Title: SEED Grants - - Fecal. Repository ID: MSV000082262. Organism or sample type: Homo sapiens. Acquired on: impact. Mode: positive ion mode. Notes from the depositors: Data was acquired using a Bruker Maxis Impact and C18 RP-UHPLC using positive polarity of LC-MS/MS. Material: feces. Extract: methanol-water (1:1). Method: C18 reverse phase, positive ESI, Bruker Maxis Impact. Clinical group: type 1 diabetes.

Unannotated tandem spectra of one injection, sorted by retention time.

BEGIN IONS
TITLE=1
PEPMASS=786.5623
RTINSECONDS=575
786.5610 100
505.3468 1
447.3050 1
783.6179 1
679.4769 1
186.1297 1
117.0942 1
END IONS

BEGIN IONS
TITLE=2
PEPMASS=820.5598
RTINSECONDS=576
786.5618 100
787.0633 97
787.5631 45
788.0653 18
803.2448 12
802.9075 8
817.5845 5
788.5696 5
803.5726 5
END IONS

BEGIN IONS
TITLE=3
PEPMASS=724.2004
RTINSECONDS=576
721.5061 100
721.6086 74
496.3426 61
720.9937 59
720.5001 54
467.3179 52
438.2943 50
467.8277 50
438.8023 46
722.6287 45
722.4977 44
409.2857 41
680.4872 40
722.0197 37
679.4756 36
409.7780 34
380.7554 32
505.3427 31
END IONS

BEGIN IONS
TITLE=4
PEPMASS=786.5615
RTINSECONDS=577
786.5613 100
563.3903 1
505.3488 1
447.3045 1
117.0941 1
END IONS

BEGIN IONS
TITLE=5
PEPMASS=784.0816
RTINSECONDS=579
447.3042 100
505.3452 94
389.2614 89
563.3903 85
679.4775 76
621.4368 74
117.0947 66
737.5214 66
175.1384 60
157.1087 42
186.1286 41
506.3548 38
622.4377 36
233.1806 32
365.1458 29
244.1726 27
564.3934 26
781.5984 24
END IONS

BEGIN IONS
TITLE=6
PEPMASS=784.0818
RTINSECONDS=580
447.3040 100
563.3905 89
505.3499 86
389.2611 82
117.0935 71
621.4323 64
679.4781 62
186.1306 57
175.1387 57
737.5190 47
157.1091 45
331.2165 34
233.1814 30
448.3084 29
738.5245 27
781.5386 27
313.2080 26
564.3880 26
END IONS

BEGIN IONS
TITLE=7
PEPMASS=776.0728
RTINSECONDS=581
772.5409 100
773.0452 72
772.0399 38
447.3038 36
389.2619 31
621.4350 26
117.0939 26
679.4750 25
563.3901 21
773.5508 19
505.3483 18
175.1372 16
737.5158 16
115.0808 11
313.2044 10
226.9556 10
772.7982 9
157.1081 9
END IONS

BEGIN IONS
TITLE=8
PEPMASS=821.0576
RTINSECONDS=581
786.5613 100
787.0611 79
787.5651 36
788.0660 15
803.2452 13
802.9092 11
803.5764 9
786.0559 6
785.5564 5
788.5694 4
817.5937 4
END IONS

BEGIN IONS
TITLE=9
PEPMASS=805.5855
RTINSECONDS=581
803.2433 100
803.5774 73
802.9088 72
803.9120 35
END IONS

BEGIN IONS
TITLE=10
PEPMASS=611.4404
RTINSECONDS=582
611.4412 100
608.4343 9
608.1813 8
608.6804 5
607.9322 4
608.9423 2
423.3683 2
609.4326 2
267.1636 2
158.9704 1
337.1059 1
424.3819 1
226.9580 1
184.8936 1
90.9778 1
608.5182 1
608.1178 1
200.9605 1
END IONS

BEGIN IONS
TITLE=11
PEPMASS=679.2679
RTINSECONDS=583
365.1464 100
337.1137 48
366.1483 27
338.1170 9
END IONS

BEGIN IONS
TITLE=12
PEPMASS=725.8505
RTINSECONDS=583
725.8516 100
380.2591 2
447.3008 1
467.3204 1
722.5123 1
389.2592 1
438.3023 1
723.5111 1
409.2769 1
496.8454 1
505.3431 1
117.0952 1
313.2061 1
583.4091 1
563.3866 1
554.3922 1
496.3499 1
438.8032 1
END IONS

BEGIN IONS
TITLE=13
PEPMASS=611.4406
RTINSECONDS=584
611.4407 100
608.1880 7
608.4319 5
608.6823 5
607.9236 2
337.1122 2
609.4152 2
608.9271 2
609.2004 2
226.9603 1
608.5446 1
609.4944 1
267.1675 1
609.0960 1
END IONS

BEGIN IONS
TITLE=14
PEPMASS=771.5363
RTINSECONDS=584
771.5374 100
226.9589 4
769.9550 3
769.4512 3
748.5368 2
725.5150 2
769.5387 2
725.8445 1
158.9684 1
337.1124 1
200.1293 1
749.0322 1
447.3031 1
745.2009 1
563.3829 1
749.5365 1
726.5131 1
331.2121 1
END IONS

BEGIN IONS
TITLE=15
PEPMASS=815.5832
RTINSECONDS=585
815.5833 100
786.5645 3
787.0587 1
447.3055 1
813.9755 1
813.4712 1
679.4772 1
467.3206 1
737.5183 1
621.4327 1
505.3465 1
795.5579 1
389.2628 1
563.3842 1
117.0948 1
813.6009 1
438.3007 1
409.2788 1
END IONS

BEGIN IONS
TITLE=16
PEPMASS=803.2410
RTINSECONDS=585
803.2439 100
772.0374 4
771.5389 4
525.3675 2
496.3474 2
772.5377 2
389.2632 2
438.2991 1
447.3089 1
467.3218 1
438.8018 1
117.0945 1
737.5221 1
525.8673 1
505.3433 1
679.4797 1
409.2859 1
554.3880 1
END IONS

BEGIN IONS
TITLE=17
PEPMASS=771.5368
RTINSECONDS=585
771.5377 100
226.9585 6
769.9520 3
769.4510 3
337.1154 3
748.5389 2
725.5196 2
749.0352 2
769.5404 1
769.6007 1
158.9675 1
726.1791 1
725.8535 1
749.5383 1
621.4348 1
362.9391 1
769.0424 1
768.5330 1
END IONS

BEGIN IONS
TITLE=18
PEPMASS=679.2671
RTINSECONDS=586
365.1461 100
337.1141 41
366.1503 25
338.1170 8
END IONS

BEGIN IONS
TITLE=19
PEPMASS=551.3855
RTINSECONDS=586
551.3851 100
549.5010 16
549.4480 4
90.9778 3
337.1165 3
483.3050 2
END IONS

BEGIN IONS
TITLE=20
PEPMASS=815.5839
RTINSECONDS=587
815.5839 100
447.3049 1
117.0942 1
563.3910 1
679.4758 1
389.2614 1
621.4332 1
505.3494 1
337.1133 1
795.5585 1
737.5170 1
END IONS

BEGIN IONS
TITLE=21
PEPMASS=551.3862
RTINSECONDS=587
551.3868 100
549.5021 9
338.1188 3
240.9282 3
337.1134 2
549.3885 2
549.4478 2
END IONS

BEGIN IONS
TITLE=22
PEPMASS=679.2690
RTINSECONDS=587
365.1461 100
337.1144 42
366.1491 23
338.1174 10
677.4861 4
END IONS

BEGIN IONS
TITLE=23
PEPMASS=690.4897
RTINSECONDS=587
690.4927 100
226.9566 12
216.9303 7
687.5469 7
688.5689 7
687.5008 5
158.9677 4
687.9977 3
688.4600 3
688.4970 3
352.9106 3
625.4167 2
END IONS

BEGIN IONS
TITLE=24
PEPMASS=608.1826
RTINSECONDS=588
608.1797 100
605.4543 19
265.9711 17
337.1145 17
129.9910 16
606.4457 14
226.9579 13
200.9578 11
605.7499 9
365.1540 7
205.0863 7
267.1649 7
467.3277 7
END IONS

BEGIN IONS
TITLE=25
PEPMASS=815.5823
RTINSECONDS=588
815.5822 100
505.3468 1
447.3059 1
337.1142 1
621.4339 1
563.3896 1
679.4776 1
389.2607 1
737.5182 1
795.5588 1
END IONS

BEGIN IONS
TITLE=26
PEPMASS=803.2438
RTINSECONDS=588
803.2426 100
800.5582 3
505.3433 3
801.0574 3
447.3042 2
679.4773 2
563.3909 2
117.0944 2
737.5207 2
801.5644 2
621.4338 2
175.1382 2
438.2996 2
389.2637 2
795.5596 2
467.3185 2
409.2794 1
496.3439 1
END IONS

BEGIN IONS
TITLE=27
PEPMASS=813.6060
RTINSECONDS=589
337.1149 100
447.3040 99
621.4352 91
505.3493 90
563.3930 79
679.4766 73
389.2626 71
737.5202 69
117.0948 66
186.1303 59
175.1378 56
795.5643 56
313.2079 36
680.4824 33
467.3216 31
738.5236 29
99.0827 29
564.3980 28
END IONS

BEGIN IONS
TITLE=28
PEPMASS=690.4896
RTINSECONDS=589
690.4890 100
226.9582 11
687.5476 9
216.9284 8
688.4832 6
688.5528 6
619.4416 5
687.4706 5
625.4479 4
352.9050 3
420.8319 3
END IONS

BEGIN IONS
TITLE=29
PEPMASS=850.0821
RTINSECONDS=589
815.5827 100
816.0837 84
816.5864 45
817.0861 20
817.5908 6
803.5803 4
803.2440 4
END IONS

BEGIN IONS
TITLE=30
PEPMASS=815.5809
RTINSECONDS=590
815.5812 100
505.3478 1
447.3026 1
563.3888 1
621.4328 1
679.4758 1
389.2589 1
175.1377 1
END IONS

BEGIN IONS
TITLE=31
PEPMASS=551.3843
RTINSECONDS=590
551.3846 100
549.4996 5
338.1155 1
409.2769 1
337.1122 1
549.3990 1
525.3661 1
END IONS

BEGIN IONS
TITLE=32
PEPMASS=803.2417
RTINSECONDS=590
803.2411 100
800.5565 14
801.0587 11
801.5597 6
447.3033 3
505.3459 3
117.0945 3
563.3909 3
679.4745 3
737.5205 2
175.1373 2
621.4355 2
389.2623 2
467.3215 2
438.2976 2
795.5617 2
186.1291 2
496.3398 2
END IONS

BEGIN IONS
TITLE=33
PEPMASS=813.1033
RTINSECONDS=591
621.4328 100
563.3878 96
737.5240 94
505.3468 90
679.4766 90
447.3058 86
389.2624 81
795.5643 65
175.1376 59
117.0935 56
337.1141 53
233.1815 46
186.1289 40
157.1093 40
157.1264 40
115.0792 39
331.2171 37
564.3943 36
END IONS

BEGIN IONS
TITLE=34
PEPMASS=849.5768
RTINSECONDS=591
815.5817 100
816.0822 92
816.5834 52
817.0861 22
817.5878 5
815.0741 5
814.5746 5
END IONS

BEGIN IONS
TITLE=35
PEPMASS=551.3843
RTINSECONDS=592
551.3843 100
549.4985 3
313.2027 1
447.3025 1
338.1191 1
END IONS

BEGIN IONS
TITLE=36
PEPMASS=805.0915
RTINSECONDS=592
803.2419 100
803.5767 75
802.9070 72
801.5609 7
END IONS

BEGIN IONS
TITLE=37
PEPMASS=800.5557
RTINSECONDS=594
800.5581 100
447.3072 4
389.2606 4
438.2990 4
563.3902 4
795.5677 4
621.4338 3
505.3447 3
737.5198 3
467.3228 3
496.3421 3
679.4765 2
796.5692 2
797.5718 2
467.8231 2
117.0949 2
554.3868 2
380.2607 2
END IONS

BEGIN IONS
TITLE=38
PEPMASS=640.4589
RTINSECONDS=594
640.4629 100
637.5515 13
637.4493 10
638.5587 9
337.1129 8
325.2069 8
637.9611 4
638.4717 4
226.9572 3
322.8740 2
390.8666 2
636.9518 2
637.1955 2
637.7054 2
326.2143 2
637.8808 2
637.3489 1
365.1448 1
END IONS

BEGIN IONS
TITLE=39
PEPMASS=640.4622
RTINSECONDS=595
640.4623 100
637.5547 10
638.5571 6
637.4521 5
325.2073 4
337.1123 4
637.3635 2
637.9627 2
638.4584 2
637.1994 2
390.8627 2
637.6991 2
636.9426 1
637.8643 1
158.9720 1
322.8752 1
311.3055 1
638.7714 1
END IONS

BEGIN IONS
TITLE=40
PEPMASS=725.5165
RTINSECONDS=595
725.5166 100
723.5755 2
722.5097 2
226.9585 2
525.3573 2
723.5082 2
438.3077 1
722.6167 1
621.4277 1
722.8375 1
467.3216 1
699.5039 1
722.0137 1
505.3523 1
722.1637 1
583.9103 1
496.3463 1
723.9902 1
END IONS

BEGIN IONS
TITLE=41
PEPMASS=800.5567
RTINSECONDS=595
800.5583 100
467.3205 3
496.3429 3
554.3867 2
505.3452 2
737.5182 2
795.5642 2
797.6533 2
438.2963 2
447.3073 2
679.4748 2
563.3923 2
583.4116 2
467.8203 2
525.3638 2
389.2605 2
525.8695 2
796.5718 2
END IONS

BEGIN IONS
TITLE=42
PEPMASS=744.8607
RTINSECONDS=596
744.8633 100
725.5162 22
741.6035 21
725.8505 18
726.1887 12
742.6127 11
226.9574 8
726.5270 6
678.6158 5
741.8531 5
741.5182 4
742.5206 4
742.1755 4
438.3020 4
726.8598 3
679.4872 3
265.9718 3
720.4989 3
END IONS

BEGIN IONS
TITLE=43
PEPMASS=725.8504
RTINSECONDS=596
725.8514 100
722.5030 2
723.5806 2
722.5623 2
723.5204 2
723.4838 2
226.9567 2
621.4329 2
657.4603 1
658.4710 1
310.2463 1
724.2717 1
447.3043 1
467.3247 1
525.3703 1
724.0074 1
216.9259 1
640.4617 1
END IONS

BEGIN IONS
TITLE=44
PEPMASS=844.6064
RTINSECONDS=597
844.6035 100
815.5824 11
841.9395 6
816.0870 6
842.2704 6
841.6042 5
842.6014 4
802.9129 2
803.2473 2
803.5787 1
841.6870 1
842.0839 1
816.5839 1
621.4366 1
563.3876 1
842.6878 1
389.2700 1
505.3426 1
END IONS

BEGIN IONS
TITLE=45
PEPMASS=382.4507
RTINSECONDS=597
382.4519 100
59.9499 5
END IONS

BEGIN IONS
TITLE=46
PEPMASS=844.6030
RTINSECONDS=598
844.6046 100
841.9388 3
841.6024 3
842.2739 2
842.6109 2
815.5802 1
816.0821 1
802.9032 1
505.3497 1
803.5823 1
803.2463 1
841.6859 1
389.2612 1
186.1293 1
563.3904 1
447.3063 1
621.4334 1
117.0950 1
END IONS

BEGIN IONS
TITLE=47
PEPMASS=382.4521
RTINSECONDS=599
382.4509 100
END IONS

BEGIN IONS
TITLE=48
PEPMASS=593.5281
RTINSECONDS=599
593.5263 100
570.7310 5
571.0659 5
591.4332 4
252.8825 3
142.9420 3
571.3988 3
158.9686 2
322.8740 2
184.8951 2
590.4316 2
90.9805 2
591.3681 2
END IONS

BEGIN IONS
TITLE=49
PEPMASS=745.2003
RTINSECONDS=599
745.1988 100
725.5115 10
725.8531 9
726.1860 9
741.6046 7
262.2619 7
741.8416 6
742.6030 6
741.5141 5
743.5345 3
743.5957 3
742.5091 3
467.3246 3
726.5192 3
742.1942 3
409.2736 3
679.4797 3
447.3095 2
END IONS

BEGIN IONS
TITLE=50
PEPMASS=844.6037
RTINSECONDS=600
844.6041 100
841.9395 1
842.2692 1
841.6033 1
842.6050 1
505.3508 1
621.4341 1
679.4803 1
563.3909 1
447.3032 1
117.0945 1
389.2622 1
737.5179 1
END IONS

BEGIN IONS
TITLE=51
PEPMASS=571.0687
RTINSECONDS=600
571.0679 100
226.9581 1
505.3417 1
365.1481 1
447.3039 1
261.1139 1
END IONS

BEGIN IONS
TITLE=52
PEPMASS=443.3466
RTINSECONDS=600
443.3467 100
441.3289 5
179.0727 4
389.1789 3
315.1061 3
337.1103 3
233.0867 3
333.1149 3
90.9794 2
END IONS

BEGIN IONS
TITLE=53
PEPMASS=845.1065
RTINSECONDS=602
845.1060 100
843.5955 5
447.3044 1
841.9393 1
563.3904 1
505.3470 1
621.4338 1
END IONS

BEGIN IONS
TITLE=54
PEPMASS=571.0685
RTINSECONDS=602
571.0679 100
337.1148 1
447.3086 1
389.2626 1
158.9694 1
END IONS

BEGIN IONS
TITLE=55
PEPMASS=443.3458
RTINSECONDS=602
443.3464 100
441.3317 8
389.1787 6
315.1046 4
158.9664 4
179.0729 3
440.5338 3
259.0377 3
END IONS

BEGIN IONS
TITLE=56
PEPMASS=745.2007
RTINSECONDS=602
745.1985 100
262.2590 6
725.5162 5
725.8518 5
726.1843 4
741.8458 4
741.6012 3
742.5342 3
265.9678 2
742.4973 2
741.5143 2
226.9574 2
743.5429 2
467.3165 2
263.2684 2
409.2826 2
545.5238 2
447.3087 2
END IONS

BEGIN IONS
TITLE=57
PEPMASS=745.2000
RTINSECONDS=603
745.1984 100
262.2589 6
725.5159 4
743.5206 3
726.1838 3
741.8432 3
725.8483 3
226.9565 3
742.5365 2
743.5693 2
743.6011 2
741.5209 2
741.5677 2
726.5120 2
389.2617 2
679.4723 2
438.2970 1
265.9695 1
END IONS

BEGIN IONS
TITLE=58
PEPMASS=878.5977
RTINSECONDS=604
844.6036 100
845.1055 95
845.6066 51
846.1081 22
846.6078 7
END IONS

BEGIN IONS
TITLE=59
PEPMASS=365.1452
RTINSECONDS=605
365.1456 100
90.9793 34
158.9684 29
243.1063 7
226.9594 6
105.0356 6
184.8940 4
363.2368 3
163.0819 2
END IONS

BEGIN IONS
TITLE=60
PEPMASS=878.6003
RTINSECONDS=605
844.6022 100
845.1042 89
845.6062 54
846.1074 20
846.6091 5
END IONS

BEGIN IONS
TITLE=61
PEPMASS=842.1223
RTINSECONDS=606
505.3478 100
563.3888 89
737.5152 76
447.3047 76
389.2584 75
621.4337 72
679.4720 68
175.1368 61
186.1282 60
795.5596 54
226.9574 49
117.0940 44
680.4786 40
157.1066 39
738.5195 38
331.2200 36
622.4357 35
448.3085 35
END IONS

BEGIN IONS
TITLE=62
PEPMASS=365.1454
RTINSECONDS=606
365.1460 100
90.9787 43
158.9687 32
226.9578 9
105.0350 3
243.1127 3
184.8981 3
END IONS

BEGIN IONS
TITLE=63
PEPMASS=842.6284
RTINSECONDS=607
505.3496 100
563.3882 98
447.3042 86
679.4769 82
389.2615 79
621.4338 78
737.5143 62
795.5643 59
117.0943 51
186.1294 49
175.1378 49
839.5867 41
157.1259 35
822.5859 34
215.1495 33
226.9553 32
233.1804 31
157.1068 29
END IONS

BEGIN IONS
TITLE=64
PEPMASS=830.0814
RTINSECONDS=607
830.0818 100
803.5754 17
803.9108 12
804.2462 5
803.2482 5
828.5693 4
226.9572 3
447.3019 2
117.0940 2
804.5756 2
621.4321 2
563.3925 2
795.5513 2
737.5167 2
389.2607 2
802.9121 2
175.1366 2
505.3468 2
END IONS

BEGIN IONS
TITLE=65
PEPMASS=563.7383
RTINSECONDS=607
226.9574 100
158.9682 56
90.9792 27
561.3917 25
560.7172 19
561.0479 15
447.3029 12
438.2978 10
467.3212 10
389.2613 10
351.2323 9
560.5585 8
448.3053 7
175.1376 6
409.2817 6
380.2508 6
561.5400 6
117.0925 6
END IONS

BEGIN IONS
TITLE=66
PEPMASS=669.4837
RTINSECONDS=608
669.4829 100
226.9559 4
158.9711 3
667.7952 2
666.7189 2
667.4755 2
665.9801 2
666.4604 2
365.1435 1
90.9801 1
666.2354 1
666.5573 1
667.5804 1
325.2073 1
352.8455 1
666.9781 1
265.9733 1
END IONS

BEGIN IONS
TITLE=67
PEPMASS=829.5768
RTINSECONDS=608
829.5786 100
803.5749 28
803.2419 26
803.9102 15
802.9041 8
804.2482 6
226.9570 3
505.3453 2
621.4347 2
117.0942 2
447.3046 2
679.4736 2
804.5724 2
216.9280 2
806.5795 2
389.2583 1
563.3948 1
737.5192 1
END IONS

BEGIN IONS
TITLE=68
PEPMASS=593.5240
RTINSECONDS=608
593.5266 100
590.4158 61
590.0816 47
590.7515 38
591.0844 15
571.0642 10
570.7344 10
591.4164 9
571.4042 9
591.7537 4
571.7318 4
END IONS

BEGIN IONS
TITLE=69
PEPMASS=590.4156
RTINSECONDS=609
590.4158 100
587.5624 19
570.7322 9
588.4171 8
588.5625 8
571.0677 8
226.9568 5
571.3995 3
216.9264 3
587.3967 3
337.1125 2
390.8640 2
158.9675 2
587.4366 2
445.2976 2
303.1658 2
283.2713 2
570.0522 2
END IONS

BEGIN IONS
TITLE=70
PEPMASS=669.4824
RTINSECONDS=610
669.4823 100
226.9566 3
666.4706 3
667.7956 3
667.4642 2
158.9671 2
365.1474 2
666.2222 2
265.9697 2
666.5586 1
667.5533 1
665.9792 1
90.9795 1
352.8421 1
337.1168 1
216.9293 1
666.1211 1
666.9706 1
END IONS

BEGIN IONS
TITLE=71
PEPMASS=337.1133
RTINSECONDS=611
337.1139 100
335.1911 13
END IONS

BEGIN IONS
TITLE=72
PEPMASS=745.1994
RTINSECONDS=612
745.1976 100
743.5837 2
409.2811 1
438.3033 1
226.9573 1
467.3197 1
743.5234 1
554.3869 1
742.5316 1
380.2499 1
525.8721 1
496.3395 1
438.8038 1
505.3416 1
737.5161 1
525.3589 1
741.5959 1
186.1298 1
END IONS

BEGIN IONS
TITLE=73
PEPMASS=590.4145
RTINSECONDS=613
590.4151 100
587.5628 2
588.5701 1
447.3050 1
END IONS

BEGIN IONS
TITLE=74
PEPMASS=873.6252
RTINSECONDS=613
873.6239 100
621.4329 1
447.3022 1
737.5180 1
679.4748 1
563.3876 1
505.3459 1
END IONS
